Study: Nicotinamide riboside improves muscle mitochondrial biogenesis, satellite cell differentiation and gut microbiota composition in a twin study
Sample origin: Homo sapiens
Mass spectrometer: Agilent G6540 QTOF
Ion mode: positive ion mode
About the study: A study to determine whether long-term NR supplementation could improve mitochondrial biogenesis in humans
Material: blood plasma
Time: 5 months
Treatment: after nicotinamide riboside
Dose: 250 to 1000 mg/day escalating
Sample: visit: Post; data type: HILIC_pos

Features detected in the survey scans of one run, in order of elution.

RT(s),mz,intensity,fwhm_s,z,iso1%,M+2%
720,209.163,4.7e2,4,-,-,-
720,308.188,4.6e2,7,-,-,-
720,410.349,4.2e2,6,-,-,-
720,209.132,4.0e2,6,-,-,-
720,200.200,4.0e2,11,-,-,-
720,283.280,3.9e2,5,-,-,-
720,454.375,6.6e2,10,-,-,-
720,272.257,6.6e2,7,-,-,-
720,227.210,4.8e2,7,-,-,-
720,283.172,4.1e2,4,-,-,-
720,174.127,3.8e2,10,-,-,-
721,134.096,7.8e2,7,-,-,-
721,453.345,5.0e2,34,-,-,-
721,732.547,3.9e2,49,-,-,-
722,300.203,6.2e2,32,-,-,-
722,238.192,4.5e2,8,-,-,-
722,397.344,4.2e2,6,-,-,-
722,197.127,3.7e2,35,-,-,-
722,199.130,1.5e3,25,-,-,-
722,169.090,5.5e2,6,-,-,-
722,211.143,3.8e2,9,-,-,-
722,924.013,3.8e2,18,-,-,-
723,365.349,5.8e2,4,-,-,-
723,156.138,5.1e2,20,-,-,-
723,225.193,4.5e2,5,-,-,-
723,421.353,4.2e2,13,-,-,-
723,184.144,3.8e2,9,-,-,-
723,251.154,6.5e2,31,-,-,-
723,256.227,5.4e2,15,-,-,-
723,152.101,4.3e2,4,-,-,-
724,251.185,7.3e2,3,-,-,-
724,629.506,3.8e2,15,-,-,-
725,111.055,6.3e2,12,-,-,-
725,379.323,4.1e2,9,-,-,-
725,149.071,4.0e2,8,-,-,-
725,322.285,1.2e3,13,-,-,-
725,381.341,9.6e2,4,-,-,-
725,311.185,6.2e2,13,-,-,-
725,496.336,5.9e2,12,-,-,-
725,528.430,5.3e2,12,-,-,-
725,318.026,4.4e2,5,-,-,-
725,178.123,4.4e2,15,-,-,-
726,366.373,1.2e3,29,-,-,-
726,209.161,7.7e2,9,-,-,-
726,200.164,7.6e2,7,-,-,-
726,228.230,5.5e2,4,-,-,-
726,208.134,3.9e2,3,-,-,-
727,665.460,8.4e2,17,-,-,-
727,224.128,6.9e2,5,-,-,-
727,306.276,5.3e2,4,-,-,-
727,225.125,4.2e2,12,-,-,-
727,498.399,5.7e2,8,-,-,-
727,454.368,5.6e2,2,-,-,-
727,172.170,5.1e2,15,-,-,-
727,149.022,4.4e2,6,-,-,-
727,298.045,4.1e2,9,-,-,-
727,297.240,3.9e2,3,-,-,-
727,170.154,3.8e2,9,-,-,-
727,170.129,3.8e2,9,-,-,-
728,227.172,1.8e3,10,-,-,-
728,199.128,1.3e3,13,-,-,-
728,213.196,8.8e2,15,-,-,-
728,498.426,5.4e2,13,-,-,-
728,230.175,6.2e2,8,-,-,-
729,396.357,6.6e2,10,-,-,-
729,199.182,4.8e2,13,-,-,-
729,563.472,4.7e2,4,-,-,-
729,520.339,4.2e2,13,-,-,-
729,368.308,4.0e2,5,-,-,-
729,542.429,3.7e2,9,-,-,-
730,193.145,6.3e2,3,-,-,-
730,107.070,3.9e2,14,-,-,-
730,152.116,4.7e2,9,-,-,-
730,440.385,4.6e2,4,-,-,-
730,211.086,3.9e2,9,-,-,-
730,616.489,3.8e2,6,-,-,-
731,169.133,6.6e2,6,-,-,-
731,566.571,6.3e2,12,-,-,-
731,352.316,5.2e2,15,-,-,-
731,227.210,4.5e2,10,-,-,-
731,223.178,4.4e2,7,-,-,-
731,383.399,4.3e2,16,-,-,-
731,408.331,5.7e2,20,-,-,-
731,306.282,5.3e2,7,-,-,-
731,240.199,4.9e2,8,-,-,-
731,440.372,4.4e2,9,-,-,-
731,703.541,3.7e2,22,-,-,-
732,256.262,8.6e2,4,-,-,-
732,100.112,3.8e2,10,-,-,-
733,213.141,9.3e2,12,-,-,-
733,213.197,6.8e2,10,-,-,-
733,156.113,6.3e2,6,-,-,-
733,312.156,6.1e2,15,-,-,-
733,155.117,5.4e2,22,-,-,-
733,251.152,5.7e2,13,-,-,-
733,394.314,5.6e2,7,-,-,-
733,280.241,4.5e2,7,-,-,-
733,211.168,4.3e2,2,-,-,-
733,184.144,4.0e2,5,-,-,-
733,305.267,3.8e2,13,-,-,-
734,365.344,8.7e2,12,-,-,-
734,349.292,5.1e2,7,-,-,-
734,153.101,4.4e2,9,-,-,-
734,528.426,4.3e2,6,-,-,-
734,514.415,4.3e2,7,-,-,-
734,313.330,3.9e2,10,-,-,-
735,351.332,7.4e2,3,-,-,-
735,325.203,7.3e2,22,-,-,-
735,121.088,4.8e2,12,-,-,-
735,133.080,4.4e2,4,-,-,-
735,201.105,3.8e2,5,-,-,-
736,364.308,8.2e2,11,-,-,-
736,172.096,5.0e2,11,-,-,-
736,196.148,4.8e2,5,-,-,-
736,358.370,4.3e2,5,-,-,-
736,258.203,3.8e2,4,-,-,-
737,422.349,6.4e2,21,-,-,-
737,716.553,4.4e2,12,-,-,-
737,311.186,4.1e2,13,-,-,-
738,185.165,6.8e2,12,-,-,-
738,365.341,5.8e2,4,-,-,-
738,74.096,5.0e2,11,-,-,-
738,109.100,4.0e2,7,-,-,-
738,202.182,6.2e2,10,-,-,-
738,484.405,5.9e2,7,-,-,-
738,318.315,4.3e2,4,-,-,-
739,245.192,5.2e2,7,-,-,-
739,167.154,4.6e2,10,-,-,-
739,180.103,4.4e2,9,-,-,-
739,297.242,4.1e2,9,-,-,-
739,152.118,6.5e2,7,-,-,-
739,251.156,5.9e2,10,-,-,-
739,128.107,5.3e2,19,-,-,-
739,156.113,5.3e2,9,-,-,-
739,453.348,4.9e2,20,-,-,-
739,325.199,4.3e2,6,-,-,-
739,224.172,4.0e2,4,-,-,-
740,242.222,8.7e2,13,-,-,-
740,200.129,5.8e2,8,-,-,-
740,200.199,4.2e2,7,-,-,-
740,254.214,3.9e2,6,-,-,-
741,251.185,6.0e2,14,-,-,-
741,126.055,4.0e2,7,-,-,-
741,152.100,4.9e2,5,-,-,-
741,356.077,4.7e2,20,-,-,-
741,149.023,4.6e2,12,-,-,-
741,542.431,4.1e2,9,-,-,-
742,586.461,4.4e2,7,-,-,-
742,240.196,3.9e2,4,-,-,-
742,156.137,6.0e2,12,-,-,-
742,267.232,4.0e2,7,-,-,-
743,169.133,6.5e2,8,-,-,-
743,115.087,5.9e2,9,-,-,-
743,163.127,4.6e2,5,-,-,-
744,234.098,5.8e2,16,-,-,-
744,138.092,4.2e2,4,-,-,-
744,680.511,4.2e2,5,-,-,-
744,208.135,4.0e2,5,-,-,-
744,283.173,6.4e2,12,-,-,-
744,133.077,5.4e2,12,-,-,-
745,528.441,5.3e2,5,-,-,-
745,185.129,4.9e2,12,-,-,-
745,225.124,4.0e2,5,-,-,-
745,288.255,6.1e2,4,-,-,-
745,211.170,4.2e2,6,-,-,-
746,604.386,1.6e3,2,-,-,-
746,258.209,4.4e2,9,-,-,-
746,428.387,4.2e2,5,-,-,-
